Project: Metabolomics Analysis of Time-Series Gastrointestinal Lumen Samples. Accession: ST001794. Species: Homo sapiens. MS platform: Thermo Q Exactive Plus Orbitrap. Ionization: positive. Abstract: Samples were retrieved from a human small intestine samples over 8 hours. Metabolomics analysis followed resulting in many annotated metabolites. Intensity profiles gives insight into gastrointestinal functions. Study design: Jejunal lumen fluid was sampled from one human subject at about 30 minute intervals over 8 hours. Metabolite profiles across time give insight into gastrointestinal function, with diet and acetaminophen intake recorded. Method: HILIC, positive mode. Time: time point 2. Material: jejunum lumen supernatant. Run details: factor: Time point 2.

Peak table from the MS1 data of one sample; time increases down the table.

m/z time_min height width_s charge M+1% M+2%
681.4312 8.55 5.3e5 3 1 36 -
91.2746 8.55 4.1e5 4 - - -
416.7205 8.55 2.8e5 3 - - -
99.0443 8.55 1.8e5 3 - - -
389.2032 8.55 1.7e5 2 - - -
78.0422 8.55 1.5e5 10 - - -
325.1138 8.56 1.8e6 3 1 13 -
127.0393 8.56 1.7e6 3 1 5 -
145.0500 8.56 1.4e6 3 1 7 -
97.0287 8.56 1.1e6 3 - - -
343.1246 8.56 7.7e5 3 1 13 -
163.0605 8.56 6.6e5 3 - - -
180.0872 8.56 5.8e5 3 - - -
289.0927 8.56 5.7e5 3 - - -
198.0979 8.56 4.4e5 3 - - -
259.0821 8.56 3.1e5 3 - - -
69.0337 8.56 2.6e5 3 - - -
198.1773 8.56 1.7e5 7 - - -
246.1456 8.56 1.7e5 2 - - -
109.0287 8.56 1.6e5 3 - - -
90.0358 8.56 1.6e5 3 - - -
460.2683 8.56 3.2e5 3 - - -
307.1031 8.56 2.5e5 2 - - -
98.0967 8.56 2.2e5 9 - - -
340.1987 8.56 1.6e5 3 - - -
72.0810 8.57 1.5e6 3 - - -
707.2236 8.57 9.6e5 4 1 29 -
381.0805 8.57 9.1e5 5 1 19 -
91.2764 8.57 2.4e5 4 - - -
703.4123 8.57 1.4e5 4 - - -
445.0499 8.57 1.4e5 5 - - -
102.1281 8.58 1.2e6 2 - - -
144.9826 8.58 9.0e5 27 - - -
419.2147 8.58 2.8e5 3 - - -
433.0940 8.58 2.3e5 4 - - -
649.2957 8.58 1.7e5 2 1 30 -
340.1514 8.58 1.5e5 2 - - -
79.0214 8.59 2.2e5 20 - - -
458.3099 8.59 1.7e5 3 - - -
135.1019 8.59 4.2e5 33 - - -
432.2100 8.60 1.9e5 2 - - -
359.2663 8.61 6.9e5 3 1 13 -
214.1451 8.61 6.0e5 8 1 13 -
404.2150 8.61 1.9e5 2 - - -
116.1073 8.62 1.3e6 5 - - -
385.2568 8.62 7.9e5 2 - - -
317.1076 8.62 2.9e5 3 - - -
193.1322 8.62 2.8e5 3 - - -
78.0422 8.62 1.4e5 6 - - -
373.7143 8.63 2.5e5 3 2 37 -
287.2450 8.63 2.5e5 3 - - -
223.9888 8.63 1.5e5 6 - - -
214.1496 8.64 5.6e5 5 - - -
214.0352 8.64 4.5e5 3 - - -
393.2506 8.65 3.5e5 3 1 27 -
476.2362 8.65 1.8e5 3 - - -
214.0677 8.65 1.7e5 13 - - -
214.1160 8.65 1.6e5 5 - - -
115.1233 8.66 1.0e6 12 - - -
83.0605 8.66 6.4e5 2 - - -
846.4862 8.66 3.6e5 4 1 44 -
348.1776 8.67 2.4e5 5 - - -
390.1877 8.67 2.2e5 3 - - -
375.1885 8.67 2.1e5 6 - - -
334.1618 8.67 2.0e5 4 - - -
491.2296 8.67 1.9e5 3 - - -
337.6961 8.67 8.6e5 3 2 38 -
166.0537 8.67 4.1e5 4 - - -
407.1281 8.67 2.8e5 6 - - -
90.9769 8.67 2.2e5 6 - - -
674.3848 8.68 2.9e5 3 1 30 -
135.0818 8.68 2.3e5 1 - - -
174.1039 8.68 2.3e5 4 - - -
122.0967 8.69 8.2e5 7 - - -
322.1618 8.69 1.8e5 3 - - -
188.0357 8.69 1.5e5 4 - - -
214.0286 8.70 2.3e5 5 - - -
191.0408 8.70 1.7e5 2 - - -
162.0765 8.70 1.6e5 2 - - -
72.0810 8.71 1.5e6 8 - - -
198.1244 8.71 3.1e5 3 - - -
622.2098 8.71 2.6e5 2 - - -
104.1072 8.71 2.1e5 2 - - -
210.1242 8.71 1.8e5 3 - - -
376.1725 8.71 1.5e5 3 - - -
151.1020 8.71 1.9e6 3 - - -
130.0502 8.71 1.6e6 3 - - -
134.0753 8.71 1.4e6 2 - - -
169.0588 8.71 1.3e6 3 - - -
89.0760 8.71 1.0e6 2 - - -
419.2413 8.71 8.2e5 3 1 23 -
173.0840 8.71 8.1e5 3 - - -
84.0446 8.71 3.9e5 3 - - -
296.0668 8.71 2.8e5 2 - - -
369.1550 8.71 2.0e5 4 - - -
490.2783 8.71 1.8e5 3 - - -
245.6432 8.71 1.5e5 2 - - -
88.0697 8.72 8.9e5 3 - - -
325.1911 8.72 7.1e5 3 1 15 -
156.0797 8.72 6.1e5 3 - - -
190.0641 8.72 4.4e5 3 - - -
87.0635 8.72 3.1e5 3 - - -
347.1733 8.72 2.9e5 3 - - -
501.3408 8.72 2.6e5 3 - - -
106.1026 8.72 2.4e5 3 - - -
153.1056 8.72 1.9e5 3 - - -
320.1598 8.72 1.9e5 3 - - -
196.0723 8.73 8.5e5 5 1 10 -
457.2459 8.73 5.2e5 3 1 26 -
203.1033 8.73 4.8e5 2 - - -
157.0636 8.73 4.3e5 3 - - -
116.1073 8.74 1.2e6 19 - - -
83.0606 8.74 7.2e5 9 - - -
340.1989 8.74 4.3e5 6 - - -
74.0943 8.74 3.1e5 16 - - -
98.0967 8.74 2.7e5 28 - - -
451.2675 8.74 2.3e5 3 - - -
129.1389 8.74 1.7e5 2 - - -
102.1280 8.75 1.5e6 11 - - -
529.3471 8.76 4.2e5 3 1 26 -
389.2041 8.76 3.0e5 2 - - -
509.1490 8.77 1.5e6 4 1 21 4
228.1967 8.77 1.9e5 76 - - -
283.1410 8.77 1.6e5 4 - - -
462.2206 8.77 1.5e5 3 - - -
243.2438 8.77 1.4e5 12 - - -
497.2341 8.78 6.8e5 2 1 19 -
475.2523 8.78 2.4e5 4 - - -
401.1478 8.78 1.5e5 3 - - -
439.1433 8.79 5.0e5 6 1 20 -
106.0501 8.79 4.2e5 2 - - -
91.0584 8.79 4.2e5 3 - - -
528.7920 8.79 4.0e5 3 2 47 -
244.1299 8.79 3.6e5 2 - - -
283.0767 8.79 2.4e5 3 - - -
337.1116 8.79 2.3e5 5 - - -
451.1858 8.79 1.8e5 3 - - -
153.0330 8.79 9.2e5 4 - - -
63.0635 8.79 6.6e5 3 - - -
88.1123 8.79 6.4e5 44 - - -
214.1473 8.79 6.2e5 11 - - -
95.0494 8.79 5.2e5 79 - - -
255.1460 8.79 4.9e5 3 - - -
214.0365 8.79 3.6e5 8 - - -
214.1092 8.79 2.1e5 16 - - -
656.3153 8.79 2.1e5 2 2 105 -
108.0627 8.79 1.9e5 2 - - -
131.0510 8.79 1.8e5 2 - - -
335.0958 8.79 1.7e5 2 - - -
473.3096 8.79 1.5e5 2 - - -
150.0142 8.79 1.4e5 2 - - -
302.1797 8.79 1.4e5 3 - - -
77.0388 8.80 1.6e6 51 - - -
645.3250 8.80 5.2e5 3 2 75 -
101.0793 8.80 4.7e5 144 - - -
306.1667 8.80 3.5e5 2 - - -
359.2412 8.80 3.1e5 4 - - -
322.1618 8.80 3.0e5 3 - - -
657.3602 8.80 2.4e5 3 2 50 -
105.0450 8.80 2.0e5 46 - - -
407.1971 8.80 1.9e5 3 - - -
328.1488 8.80 1.6e5 3 - - -
596.3031 8.81 1.6e5 2 - - -
288.2038 8.82 8.7e5 4 1 11 -
214.0308 8.82 5.5e5 4 - - -
265.1772 8.82 3.3e5 3 - - -
114.0917 8.83 6.7e5 3 - - -
333.1780 8.83 1.4e5 4 - - -
118.0654 8.84 2.3e6 4 - - -
135.1019 8.84 4.0e5 10 - - -
618.3108 8.84 1.7e5 3 - - -
102.1280 8.85 1.4e6 9 - - -
180.0439 8.85 3.4e5 4 - - -
360.1886 8.85 1.9e5 3 - - -
640.2931 8.85 1.7e5 3 - - -
382.1707 8.86 7.0e5 3 - - -
177.0252 8.86 2.2e5 5 - - -
136.0800 8.87 2.0e6 3 1 5 -
115.1233 8.87 1.0e6 14 - - -
297.1177 8.87 4.2e5 3 - - -
214.1435 8.87 2.6e5 2 - - -
412.1816 8.87 2.3e5 2 - - -
89.0755 8.87 2.0e5 2 - - -
359.2662 8.87 2.0e5 2 - - -
90.0744 8.87 1.8e5 2 - - -
707.2225 8.87 1.6e5 3 - - -
390.1985 8.87 1.6e5 5 - - -
434.1399 8.87 1.6e5 2 - - -
500.1790 8.87 1.3e5 2 - - -
155.0431 8.87 2.0e6 3 1 5 -
381.0804 8.87 5.3e5 4 1 14 -
258.0802 8.87 5.2e5 5 - - -
260.1978 8.87 5.1e5 3 1 17 -
446.2984 8.87 4.4e5 3 1 24 -
493.1968 8.87 3.6e5 3 - - -
361.1992 8.87 3.4e5 3 - - -
600.3847 8.87 3.2e5 3 1 43 -
430.2784 8.87 2.6e5 4 - - -
340.1988 8.87 2.3e5 3 - - -
157.0558 8.87 2.0e5 3 - - -
355.1598 8.87 1.7e5 3 - - -
290.1356 8.87 1.5e5 3 - - -
135.0816 8.88 1.6e6 3 - - -
133.0611 8.88 1.5e6 2 1 7 -
218.1141 8.88 1.2e6 2 - - -
152.0830 8.88 8.7e5 3 - - -
150.0735 8.88 7.3e5 3 - - -
86.0571 8.88 7.0e5 2 - - -
175.0743 8.88 5.8e5 3 - - -
88.0697 8.88 5.1e5 2 - - -
89.0760 8.88 4.5e5 2 - - -
322.1881 8.88 3.5e5 3 - - -
130.0502 8.88 3.0e5 3 - - -
107.0866 8.88 2.9e5 3 - - -
197.0564 8.88 2.8e5 5 - - -
79.0214 8.88 2.3e5 14 - - -
84.0446 8.88 2.0e5 4 - - -
144.1387 8.88 1.9e5 69 - - -
513.2293 8.88 1.8e5 3 - - -
132.0628 8.88 1.6e5 3 - - -
147.0768 8.88 1.6e5 3 - - -
347.1287 8.88 1.6e5 3 - - -
319.1410 8.88 1.5e5 3 - - -
213.2285 8.88 1.4e5 2 - - -
495.2091 8.88 1.4e5 2 - - -
173.0617 8.89 1.4e6 2 - - -
148.0608 8.89 1.2e6 3 1 6 -
83.0606 8.89 7.3e5 9 - - -
105.0741 8.89 7.1e5 3 - - -
240.0964 8.89 3.5e5 2 - - -
451.2675 8.89 3.4e5 3 1 23 -
200.1037 8.89 1.6e5 2 - - -
294.1822 8.89 1.5e5 3 - - -
367.0980 8.89 1.4e5 3 - - -
87.0634 8.90 1.3e6 3 - - -
195.0438 8.91 5.2e5 6 - - -
224.1136 8.91 4.5e5 3 - - -
440.2262 8.91 1.7e5 2 - - -
391.1332 8.91 1.5e5 5 - - -
219.0981 8.91 1.1e6 3 1 9 -
214.1020 8.91 8.5e5 3 1 12 -
114.0917 8.91 8.0e5 13 - - -
241.0801 8.91 7.0e5 3 - - -
246.0957 8.91 4.3e5 3 - - -
473.3096 8.91 2.6e5 3 - - -
201.0875 8.92 7.1e5 3 1 6 -
74.0943 8.92 2.0e5 13 - - -
429.7408 8.92 1.7e5 3 - - -
398.1544 8.93 2.0e5 3 - - -
198.1774 8.93 1.7e5 6 - - -
214.0336 8.94 6.3e5 3 - - -
376.1725 8.94 4.6e5 3 1 23 -
214.1509 8.94 3.9e5 3 - - -
716.8536 8.94 2.6e5 3 2 68 -
177.0874 8.94 2.6e5 2 - - -
504.1936 8.94 1.4e5 5 - - -
199.0694 8.94 1.3e5 3 - - -
176.1035 8.94 1.0e6 3 - - -
288.2039 8.94 9.2e5 4 1 13 -
198.0856 8.94 7.2e5 3 - - -
159.0769 8.95 3.5e5 3 - - -
72.0810 8.96 1.7e6 12 - - -
423.2615 8.97 1.6e5 3 - - -
188.1762 8.98 4.8e5 3 - - -
216.0640 8.98 2.2e5 3 - - -
360.1510 8.98 8.6e5 7 1 12 -
90.0916 8.98 6.4e5 33 - - -
226.0803 8.98 4.7e5 3 - - -
204.0987 8.98 3.4e5 3 - - -
142.0042 8.98 1.9e5 13 - - -
118.0654 8.99 2.3e6 3 - - -
144.9826 8.99 8.5e5 9 1 10 -
122.0967 8.99 8.3e5 3 - - -
388.1825 8.99 4.5e5 14 1 16 -
441.2180 8.99 1.4e5 4 - - -
139.1234 9.00 2.2e6 55 - - -
102.1280 9.00 1.3e6 5 - - -
83.0606 9.00 7.7e5 6 - - -
367.1222 9.00 3.0e5 4 - - -
474.2685 9.00 2.0e5 3 - - -
440.7037 9.00 1.5e5 2 - - -
214.1446 9.01 5.5e5 7 - - -
347.1558 9.02 1.8e5 2 - - -
116.1073 9.03 9.7e5 10 - - -
331.2348 9.03 1.9e5 3 - - -
72.0810 9.03 1.6e6 2 - - -
102.1280 9.04 1.3e6 2 - - -
141.1390 9.04 6.6e5 97 - - -
444.7346 9.04 2.0e5 2 - - -
214.0321 9.05 6.7e5 9 - - -
79.0214 9.05 3.2e5 14 - - -
349.1115 9.06 2.9e5 3 - - -
74.0849 9.06 1.9e5 8 - - -
122.0967 9.07 8.5e5 8 - - -
455.2263 9.07 1.5e5 3 - - -
260.1979 9.07 1.4e5 3 - - -
100.1123 9.08 5.1e5 45 - - -
365.2194 9.08 4.1e5 5 1 24 -
288.2039 9.08 5.7e5 3 1 17 -
331.6859 9.08 1.6e5 2 - - -
345.2255 9.09 1.5e6 4 1 17 -
102.1280 9.09 1.3e6 2 - - -
114.0917 9.09 7.0e5 2 - - -
531.3267 9.09 3.9e5 3 1 35 -
203.1511 9.10 1.9e5 3 - - -
266.1671 9.10 1.4e5 4 - - -
72.0810 9.11 1.6e6 2 - - -
461.2225 9.11 1.7e5 3 - - -
214.1485 9.12 6.3e5 5 - - -
388.2566 9.12 5.5e5 3 1 23 -
114.0916 9.13 7.0e5 7 - - -
423.2362 9.13 3.0e5 3 - - -
499.2998 9.13 2.4e5 3 - - -
74.0995 9.13 1.8e5 3 - - -
213.2284 9.13 1.5e5 4 - - -
394.1653 9.13 1.4e5 2 - - -
72.0810 9.14 1.7e6 4 - - -
250.1539 9.14 3.1e5 3 - - -
198.1774 9.14 1.8e5 10 - - -
214.0341 9.14 6.1e5 8 - - -
74.0849 9.14 1.9e5 8 - - -
78.0422 9.14 1.4e5 9 - - -
521.7523 9.15 1.6e5 2 2 50 -
495.2213 9.15 1.5e5 3 - - -
118.0654 9.16 2.3e6 8 - - -
368.1255 9.16 2.9e5 4 - - -
609.3257 9.16 1.7e5 3 1 23 -
509.1490 9.16 1.9e6 3 1 22 6
90.0916 9.16 6.5e5 6 - - -
504.1933 9.16 1.8e5 2 - - -
407.1282 9.17 2.3e6 3 1 11 4
367.1220 9.18 2.2e6 4 - - -
72.0810 9.18 1.7e6 3 - - -
88.1123 9.18 5.9e5 2 - - -
214.1093 9.18 2.6e5 25 - - -
390.1979 9.18 2.6e5 4 - - -
183.0867 9.18 2.1e5 4 - - -
75.0999 9.19 1.1e6 6 - - -
142.0041 9.19 2.0e5 5 - - -
102.1280 9.20 1.4e6 14 - - -
86.0966 9.20 1.3e6 2 1 7 -
83.0606 9.20 7.1e5 16 - - -
103.1232 9.20 5.8e5 3 - - -
260.1977 9.20 1.5e5 3 - - -
70.0653 9.21 2.2e5 6 - - -
60.0447 9.21 6.7e5 6 - - -
182.9856 9.21 1.5e5 16 - - -
331.2348 9.22 2.3e5 4 - - -
214.1022 9.22 1.1e6 23 - - -
116.1072 9.22 9.0e5 1 - - -
90.0916 9.22 7.9e5 3 - - -
88.1123 9.22 5.6e5 1 - - -
111.0920 9.23 2.1e6 3 1 9 -
114.1110 9.23 2.7e5 232 - - -
226.0801 9.23 2.2e5 2 - - -
214.1126 9.23 1.7e5 25 - - -
163.1332 9.24 9.5e5 29 - - -
122.0967 9.24 9.0e5 3 - - -
214.1453 9.24 5.4e5 7 - - -
204.0987 9.24 2.6e5 2 - - -
151.0969 9.24 2.0e5 123 - - -
88.1123 9.24 6.2e5 3 - - -
375.2362 9.24 1.8e5 4 - - -
60.0447 9.25 7.1e5 1 - - -
79.0214 9.25 4.0e5 25 - - -
90.0916 9.26 8.0e5 3 - - -
74.0941 9.26 1.7e5 4 - - -
552.1917 9.26 1.5e5 2 - - -
486.2809 9.26 4.6e5 2 2 44 -
90.9769 9.26 1.9e5 22 - - -
205.0827 9.26 1.6e5 6 - - -
274.1882 9.27 2.9e5 4 - - -
114.0916 9.28 5.9e5 2 - - -
72.0810 9.29 1.8e6 9 - - -
198.1773 9.29 1.7e5 4 - - -
144.9826 9.29 9.1e5 20 - - -
407.1283 9.29 7.9e5 3 1 12 -
90.0916 9.29 7.6e5 2 1 4 -
439.1434 9.29 3.3e5 4 - - -
115.1233 9.30 7.7e5 2 - - -
137.0638 9.30 3.1e5 1 - - -
88.1123 9.31 5.8e5 6 - - -
246.1821 9.31 3.8e5 4 - - -
377.1975 9.31 3.4e5 3 1 8 -
142.0041 9.32 2.0e5 21 - - -
275.1359 9.32 1.5e5 2 - - -
137.0640 9.32 1.3e6 2 - - -
114.0917 9.32 5.8e5 4 - - -
527.1598 9.32 5.7e5 4 1 22 -
345.2255 9.32 3.2e5 8 - - -
319.1622 9.32 2.7e5 3 - - -
494.8128 9.32 1.8e5 27 - - -
77.0387 9.33 1.6e6 5 - - -
388.1825 9.33 3.6e5 5 1 22 -
545.3079 9.33 3.3e5 3 2 62 -
341.1439 9.33 2.6e5 3 - - -
360.1510 9.34 7.4e5 9 1 14 -
175.1446 9.34 1.5e5 4 - - -
102.1280 9.34 1.3e6 4 1 8 -
381.0803 9.34 2.0e5 4 - - -
